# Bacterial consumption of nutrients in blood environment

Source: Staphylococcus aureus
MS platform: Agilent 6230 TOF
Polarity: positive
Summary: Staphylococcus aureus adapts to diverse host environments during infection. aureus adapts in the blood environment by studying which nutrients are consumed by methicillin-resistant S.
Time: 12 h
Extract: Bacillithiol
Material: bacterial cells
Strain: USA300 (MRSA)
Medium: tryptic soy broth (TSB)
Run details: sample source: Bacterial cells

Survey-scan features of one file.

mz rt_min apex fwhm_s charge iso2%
349.184 3.07 4.7e4 11 - -
793.321 3.07 3.1e4 250 1 18
384.354 3.07 3.0e4 157 - -
546.405 3.07 7.7e3 173 - -
320.204 3.07 7.4e3 9 - -
970.426 3.07 6.8e3 332 - -
356.295 3.07 6.5e3 24 - -
425.204 3.07 6.5e3 14 - -
518.262 3.07 5.7e3 15 - -
532.400 3.09 2.4e4 163 1 -
1001.370 3.09 1.4e4 250 1 -
540.323 3.09 1.2e4 166 - -
926.402 3.09 1.0e4 418 - -
1046.399 3.09 9.6e3 236 - -
1090.425 3.09 8.5e3 234 - -
168.105 3.09 6.1e3 8 - -
560.410 3.09 6.0e3 12 - -
142.105 3.09 5.5e3 8 - -
422.232 3.11 4.3e4 174 1 -
736.545 3.11 2.9e4 165 1 -
881.371 3.11 2.5e4 251 1 -
225.103 3.11 1.7e4 5 - -
610.629 3.11 1.7e4 81 1 -
541.316 3.11 6.5e3 59 - -
457.439 3.11 5.7e3 60 - -
458.381 3.12 8.2e3 12 - -
638.659 3.12 7.0e3 63 - -
1177.472 3.12 5.6e3 74 - -
1045.396 3.14 1.4e4 240 - -
190.097 3.14 1.2e4 8 - -
750.301 3.14 1.1e4 239 - -
253.100 3.14 1.0e4 11 - -
244.195 3.14 7.8e3 72 - -
925.398 3.16 1.8e4 417 - -
231.124 3.16 6.9e3 10 - -
753.471 3.16 6.0e3 33 - -
660.319 3.16 5.8e3 29 - -
767.485 3.17 1.5e4 53 1 -
259.191 3.17 6.6e3 30 - -
1013.448 3.17 6.6e3 295 - -
247.107 3.17 6.2e3 21 - -
391.292 3.17 6.2e3 27 - -
413.219 3.17 5.9e3 21 - -
270.151 3.17 5.9e3 26 - -
641.378 3.17 5.6e3 11 - -
429.326 3.19 1.9e4 237 - -
340.231 3.19 1.7e4 39 - -
507.330 3.19 7.8e3 19 - -
270.110 3.19 5.9e3 23 - -
128.107 3.21 3.2e4 228 - -
155.117 3.21 6.2e3 39 - -
260.121 3.22 2.3e4 12 - -
172.131 3.22 1.5e4 49 - -
366.167 3.22 1.4e4 34 - -
218.158 3.22 1.2e4 72 - -
93.091 3.22 6.1e3 10 - -
479.286 3.22 5.8e3 13 - -
226.185 3.22 5.7e3 40 - -
190.100 3.24 9.5e3 5 - -
395.187 3.24 7.2e3 11 - -
542.254 3.24 7.0e3 13 - -
825.444 3.24 6.7e3 47 - -
217.196 3.24 5.8e3 23 - -
1089.421 3.26 1.1e4 415 - -
429.166 3.26 9.8e3 21 - -
170.153 3.26 9.3e3 35 - -
518.356 3.26 8.8e3 39 - -
315.181 3.26 8.0e3 59 - -
280.173 3.26 6.3e3 6 - -
168.108 3.26 6.2e3 9 - -
754.558 3.26 5.9e3 69 - -
297.294 3.26 5.9e3 30 - -
722.504 3.26 5.8e3 72 - -
235.148 3.27 1.0e4 103 - -
341.263 3.27 1.0e4 27 - -
372.193 3.27 8.2e3 8 - -
883.382 3.27 7.2e3 189 - -
305.247 3.27 6.1e3 10 - -
387.149 3.27 5.8e3 11 - -
497.231 3.29 8.5e3 61 - -
407.183 3.29 6.8e3 20 - -
149.117 3.31 8.2e3 20 - -
413.226 3.31 6.1e3 19 - -
486.290 3.31 5.6e3 14 - -
377.205 3.32 7.6e3 87 - -
443.177 3.32 5.8e3 6 - -
226.126 3.32 5.7e3 14 - -
267.114 3.34 4.1e4 10 1 -
245.129 3.34 2.3e4 7 - -
185.113 3.34 1.1e4 22 - -
149.122 3.37 7.5e3 11 - -
560.415 3.37 6.4e3 53 - -
713.396 3.37 5.6e3 61 - -
350.150 3.41 1.6e4 65 - -
358.226 3.41 6.0e3 29 - -
97.023 3.41 5.5e3 11 - -
136.052 3.42 1.1e4 8 - -
145.064 3.42 1.0e4 10 - -
190.100 3.42 6.6e3 9 - -
472.345 3.42 6.0e3 140 - -
